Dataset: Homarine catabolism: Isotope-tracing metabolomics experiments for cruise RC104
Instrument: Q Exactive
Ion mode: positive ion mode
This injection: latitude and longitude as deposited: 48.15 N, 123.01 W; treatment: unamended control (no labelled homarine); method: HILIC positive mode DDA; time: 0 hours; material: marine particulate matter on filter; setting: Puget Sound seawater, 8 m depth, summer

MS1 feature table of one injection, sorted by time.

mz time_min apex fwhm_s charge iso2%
187.1262 16.47 7.0e3 23 - -
253.9520 16.47 6.8e3 19 - -
104.1073 16.47 6.4e3 16 - -
189.1596 16.50 1.8e4 24 - -
200.0048 16.50 8.9e3 19 - -
243.2065 16.50 8.7e3 42 - -
116.1265 16.50 7.1e3 61 - -
123.0552 16.50 6.8e3 7 - -
344.9550 16.50 6.6e3 161 - -
184.0372 16.50 5.9e3 29 - -
163.5244 16.50 5.8e3 33 - -
304.9927 16.52 7.9e3 131 - -
320.1090 16.55 8.5e3 84 - -
308.9901 16.57 5.8e3 17 - -
196.9751 16.60 7.7e3 91 - -
101.0280 16.60 5.9e3 26 - -
178.0823 16.60 5.8e3 14 - -
329.9639 16.62 6.7e3 45 - -
208.1695 16.62 6.2e3 14 - -
133.0971 16.64 2.5e4 31 - -
201.0298 16.64 7.3e3 9 - -
301.9516 16.64 6.4e3 69 - -
647.8831 16.64 5.8e3 20 - -
116.0708 16.67 2.1e4 35 - -
453.9736 16.67 1.1e4 63 - -
132.1019 16.67 8.2e3 66 - -
374.9617 16.67 7.4e3 55 - -
288.9239 16.67 6.1e3 26 - -
89.0795 16.69 5.9e3 25 - -
83.0381 16.69 5.8e3 23 - -
247.9602 16.72 2.1e4 482 - -
145.9854 16.72 6.1e3 16 - -
223.0500 16.74 8.2e3 52 - -
118.1227 16.74 7.0e3 56 - -
362.9269 16.74 6.9e3 84 - -
201.0011 16.74 6.7e3 31 - -
135.0474 16.74 6.0e3 18 - -
163.0327 16.77 3.8e4 218 - -
167.0613 16.77 7.6e3 186 - -
119.0358 16.77 6.7e3 95 - -
